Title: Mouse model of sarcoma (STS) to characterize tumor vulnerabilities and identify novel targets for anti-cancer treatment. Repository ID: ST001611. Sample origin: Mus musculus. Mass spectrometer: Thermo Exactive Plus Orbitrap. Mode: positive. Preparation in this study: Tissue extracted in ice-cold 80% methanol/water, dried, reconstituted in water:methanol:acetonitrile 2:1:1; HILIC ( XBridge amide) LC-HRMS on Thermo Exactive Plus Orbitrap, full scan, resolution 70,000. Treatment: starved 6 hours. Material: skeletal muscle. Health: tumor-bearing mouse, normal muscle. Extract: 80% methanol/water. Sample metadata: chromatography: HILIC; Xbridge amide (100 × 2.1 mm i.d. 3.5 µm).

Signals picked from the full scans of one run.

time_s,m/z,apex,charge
212,213.160,4.5e4,-
212,81.045,3.9e4,-
212,244.166,3.7e4,-
212,827.539,3.4e4,-
212,77.950,3.2e4,-
212,99.055,3.1e4,-
212,382.260,2.9e4,-
212,89.392,2.9e4,-
212,146.081,2.5e4,-
212,158.072,2.1e4,-
212,111.044,2.1e4,-
213,98.975,4.5e4,-
213,142.035,2.9e4,-
213,140.002,2.8e4,-
214,159.113,5.3e5,1
214,144.066,1.6e5,1
214,128.071,3.4e4,-
214,172.097,3.1e4,-
214,566.455,3.1e4,-
216,754.538,5.1e5,-
216,98.984,1.4e5,-
216,461.211,1.3e5,1
216,728.523,1.1e5,-
216,84.044,7.4e4,-
216,221.116,6.4e4,-
216,86.727,6.2e4,-
216,852.552,5.9e4,1
216,92.396,5.6e4,-
216,678.507,4.7e4,-
216,442.417,4.2e4,-
216,746.512,3.0e4,-
216,226.144,2.9e4,-
216,206.067,2.8e4,-
216,89.079,2.8e4,-
216,166.087,2.2e4,-
216,166.098,2.1e4,-
217,202.108,5.4e5,1
217,184.097,2.1e5,1
217,100.076,1.7e5,-
217,90.055,1.1e5,-
217,292.035,3.8e4,-
217,209.102,3.3e4,-
217,221.020,3.1e4,-
217,292.103,2.7e4,-
217,87.613,2.7e4,-
217,329.280,2.5e4,-
217,148.061,2.4e4,-
217,98.023,2.1e4,-
217,324.621,2.1e4,-
218,360.275,3.4e5,1
218,223.108,1.8e5,1
218,155.011,1.3e5,-
218,217.155,1.2e5,-
218,213.016,1.1e5,-
218,219.098,9.4e4,-
218,330.060,9.3e4,-
218,249.127,9.2e4,-
218,120.081,9.0e4,-
218,608.466,8.3e4,1
218,121.040,7.6e4,-
218,132.077,6.7e4,-
218,164.995,6.4e4,-
218,181.064,6.0e4,-
218,201.052,6.0e4,-
218,311.128,5.9e4,-
218,210.061,5.5e4,-
218,274.092,5.2e4,-
218,225.091,5.1e4,-
218,199.037,4.7e4,-
218,114.055,4.6e4,-
218,267.134,4.6e4,-
218,249.029,4.4e4,-
218,281.150,3.5e4,-
218,253.128,3.1e4,-
218,111.067,3.0e4,-
218,131.118,2.6e4,-
218,697.366,2.6e4,-
218,227.103,2.3e4,-
218,132.066,2.2e4,-
218,120.066,2.2e4,-
218,173.056,2.1e4,-
218,217.119,2.1e4,-
218,201.087,2.1e4,-
218,314.181,2.0e4,-
219,233.150,3.0e5,-
219,192.050,2.6e5,1
219,755.542,2.4e5,-
219,130.050,2.2e5,-
219,253.119,1.8e5,1
219,206.103,1.0e5,-
219,231.080,9.7e4,-
219,280.129,8.3e4,1
219,177.040,7.6e4,-
219,162.076,7.0e4,-
219,92.396,6.9e4,-
219,351.056,6.8e4,-
219,174.040,6.4e4,-
219,242.087,4.9e4,-
219,294.145,4.7e4,-
219,221.096,4.4e4,-
219,153.999,3.9e4,-
219,742.538,3.6e4,1
219,283.129,3.5e4,-
219,298.202,3.4e4,-
219,141.018,3.3e4,-
219,262.038,2.9e4,-
219,289.049,2.6e4,-
219,129.066,2.6e4,-
219,85.029,2.6e4,-
219,230.043,2.4e4,-
219,224.103,2.3e4,-
219,188.092,2.1e4,-
219,679.511,2.1e4,-
219,156.029,2.1e4,-
221,689.559,2.8e5,1
221,704.524,1.7e5,1
221,92.285,1.7e5,-
221,221.110,6.8e4,-
221,189.087,6.6e4,-
221,405.524,5.8e4,-
221,319.114,5.6e4,-
221,738.507,4.2e4,1
221,368.083,4.1e4,-
221,788.616,3.9e4,1
221,362.086,3.9e4,-
221,322.107,3.6e4,-
221,813.684,2.9e4,1
221,582.414,2.5e4,-
222,358.259,2.0e5,1
222,95.013,4.3e4,-
222,251.106,3.5e4,-
223,286.144,4.0e4,-
223,234.153,2.6e4,-
224,384.290,2.2e5,1
224,339.232,9.6e4,1
224,89.618,5.8e4,-
224,78.174,5.7e4,-
224,584.430,4.9e4,-
224,202.155,3.9e4,-
224,246.145,2.2e4,-
224,224.136,2.1e4,-
226,79.021,1.1e5,-
227,384.196,5.8e4,1
227,84.061,5.3e4,-
227,113.071,2.3e4,-
228,792.554,2.8e5,1
228,227.070,1.0e5,-
228,540.030,8.9e4,-
228,856.584,8.0e4,1
228,78.286,5.1e4,-
228,86.839,4.3e4,-
228,89.730,4.2e4,-
228,237.124,3.9e4,-
228,733.548,2.5e4,-
228,263.139,2.3e4,-
228,172.061,2.3e4,-
229,719.570,1.7e5,1
229,556.398,1.3e5,1
229,86.728,1.1e5,-
229,216.196,7.8e4,-
229,154.061,7.6e4,-
229,133.061,7.0e4,-
229,773.531,6.1e4,-
229,115.050,4.9e4,-
229,405.775,3.1e4,-
229,416.373,2.9e4,-
229,151.062,2.6e4,-
229,150.027,2.5e4,-
229,224.077,2.5e4,-
229,809.539,2.1e4,-
231,192.160,2.9e5,1
231,114.091,2.7e5,-
231,286.202,2.0e5,1
231,111.055,2.0e5,-
231,302.197,1.8e5,1
231,219.134,1.4e5,1
231,89.618,1.3e5,-
231,125.071,6.8e4,-
231,152.047,4.9e4,-
231,137.040,4.9e4,-
231,210.115,4.7e4,-
231,286.104,4.1e4,-
231,81.170,3.9e4,-
231,189.040,3.5e4,-
231,128.107,3.2e4,-
231,193.088,3.2e4,-
232,78.174,3.1e5,-
232,78.286,9.9e4,-
232,414.215,2.3e4,-
233,405.274,5.0e4,-
233,175.108,4.8e4,-
234,125.000,1.1e5,-
234,540.364,7.5e4,3
234,137.041,7.5e4,-
234,97.029,7.5e4,-
234,108.056,5.9e4,-
234,206.048,4.9e4,-
234,84.172,4.7e4,-
234,390.358,4.2e4,-
234,154.098,4.1e4,-
234,119.035,2.7e4,-
234,810.040,2.1e4,-
236,159.028,6.4e4,-
237,78.173,9.9e4,-
237,288.290,9.4e4,1
237,86.951,4.1e4,-
237,146.980,2.9e4,-
238,814.574,2.8e4,1
240,78.286,1.9e5,-
240,138.043,1.5e5,1
240,818.569,1.2e5,1
240,772.528,1.0e5,-
240,725.558,7.6e4,1
240,816.591,5.9e4,1
240,274.274,5.7e4,1
240,351.100,3.3e4,-
241,84.061,1.5e5,-
241,250.105,9.6e4,-
241,429.241,8.7e4,1
241,114.062,8.6e4,-
241,419.775,6.7e4,2
241,84.172,5.3e4,-
241,741.527,4.1e4,-
241,473.252,3.9e4,-
241,114.060,3.9e4,-
241,469.343,3.8e4,-
241,235.175,3.4e4,-
241,621.277,3.1e4,-
241,156.042,2.8e4,-
241,669.334,2.6e4,-
241,138.055,2.6e4,-
241,316.321,2.5e4,-
241,280.186,2.5e4,-
241,78.397,2.5e4,-
241,893.610,2.5e4,1
241,175.893,2.4e4,-
241,89.841,2.0e4,-
242,514.351,2.7e4,-
242,882.601,2.6e4,-
244,404.306,9.0e4,1
244,502.290,2.9e4,-
245,729.590,1.8e5,-
245,161.092,7.8e4,-
245,87.063,3.9e4,-
245,386.883,2.1e4,-
246,298.274,1.3e5,1
246,280.264,5.1e4,-
246,274.201,4.4e4,-
246,245.077,2.6e4,-
246,740.559,2.4e4,1
246,561.364,2.3e4,-
248,869.614,5.5e4,1
248,83.060,2.3e4,-
249,199.181,2.7e5,-
249,113.035,1.9e5,-
249,193.131,1.7e5,-
249,501.287,1.0e5,-
249,112.896,7.0e4,-
249,895.630,4.2e4,-
249,191.085,3.1e4,-
249,286.274,3.1e4,-
249,202.970,2.8e4,-
249,413.349,2.7e4,-
249,164.057,2.6e4,-
249,80.948,2.4e4,-
249,268.264,2.3e4,-
249,225.196,2.1e4,-
250,115.063,2.7e5,1
250,114.062,2.1e5,-
250,111.092,2.0e5,-
250,130.086,1.6e5,-
250,707.591,3.4e4,-
250,435.167,2.6e4,-
250,438.336,2.6e4,-
252,768.554,1.5e5,1
252,114.070,1.2e5,-
252,730.591,8.9e4,-
252,312.196,7.2e4,1
253,371.167,5.7e4,-
253,764.558,4.7e4,1
253,339.141,3.2e4,-
253,114.080,2.6e4,-
253,756.609,2.4e4,-
253,896.628,2.2e4,-
254,89.616,2.3e5,-
254,136.048,1.6e5,-
254,219.175,1.2e5,1
254,114.071,1.1e5,-
254,112.051,9.6e4,-
254,264.232,9.3e4,-
254,221.163,8.0e4,-
254,209.105,7.5e4,-
254,74.071,7.5e4,-
254,226.082,7.3e4,-
254,278.186,6.6e4,-
254,114.073,5.8e4,-
254,184.170,5.5e4,-
254,237.137,4.5e4,-
254,251.126,4.3e4,-
254,152.022,4.0e4,-
254,114.074,4.0e4,-
254,200.184,3.7e4,-
254,96.922,3.5e4,-
254,185.115,3.0e4,-
254,560.406,2.6e4,-
254,120.966,2.3e4,-
254,301.178,2.3e4,-
254,105.110,2.2e4,-
254,150.977,2.2e4,-
254,158.097,2.1e4,-
256,332.243,3.4e5,1
256,130.086,2.6e5,1
256,114.091,2.5e5,-
256,114.053,4.2e4,-
256,555.364,3.6e4,-
256,154.044,2.2e4,-
257,228.122,2.2e4,-
257,92.509,2.1e4,-
258,74.097,2.0e5,-
258,633.394,4.2e4,-
258,258.109,3.0e4,-
258,776.232,2.7e4,-
258,840.550,2.6e4,1
258,722.512,2.5e4,1
258,269.101,2.5e4,-
258,807.695,2.0e4,-
260,744.555,2.2e5,-
260,806.630,2.1e5,-
260,794.568,2.1e5,1
260,166.073,2.0e5,1
260,806.647,1.8e5,-
260,153.041,1.5e5,-
260,360.196,7.2e4,-
260,718.537,6.4e4,1
260,259.627,5.3e4,2
260,282.191,4.0e4,-
260,822.601,3.7e4,1
261,356.280,6.3e4,-
261,504.850,5.7e4,-
261,336.902,5.1e4,-
261,242.284,3.4e4,-
261,220.133,2.1e4,-
262,806.600,2.6e5,-
263,114.091,2.8e5,-
265,466.322,2.2e5,1
265,745.558,1.1e5,1
265,298.347,2.9e4,-
266,304.300,1.6e5,1
266,408.172,1.5e5,1
266,89.841,1.3e5,-
266,806.489,1.2e5,1
266,206.154,1.1e5,1
266,141.999,7.4e4,-
266,159.051,7.0e4,-
266,334.311,6.7e4,1
266,460.275,4.8e4,-
266,201.892,3.1e4,-
266,717.589,2.6e4,1
268,306.291,5.5e5,1
268,439.192,2.1e5,1
268,828.551,2.1e5,1
268,844.524,1.1e5,-
268,384.196,6.6e4,-
268,541.214,2.9e4,-
268,236.149,2.4e4,-
268,716.560,2.3e4,1
268,440.306,2.1e4,-
269,123.055,1.9e5,-
269,89.728,1.9e5,-
269,571.380,1.2e5,1
269,807.634,1.0e5,-
269,807.650,9.8e4,-
269,381.327,7.9e4,-
269,487.271,7.8e4,1
269,144.982,6.8e4,-
269,412.321,6.5e4,-
269,201.641,6.1e4,-
269,337.243,5.8e4,-
269,86.950,3.6e4,-
269,330.228,3.2e4,-
269,92.509,3.0e4,-
269,123.989,2.8e4,-
269,152.057,2.4e4,-
269,84.946,2.2e4,-
269,146.980,2.0e4,-
270,332.331,1.9e5,1
270,278.233,1.2e5,-
270,115.050,4.9e4,-
270,491.291,3.2e4,-
270,93.552,3.2e4,-
272,438.290,1.2e5,1
272,388.275,1.1e5,1
272,116.046,2.8e4,-
273,400.275,1.6e5,1
273,336.568,7.7e4,3
273,369.233,5.2e4,-
273,845.529,4.6e4,-
273,377.113,4.3e4,-
273,294.197,3.6e4,-
273,326.259,3.3e4,-
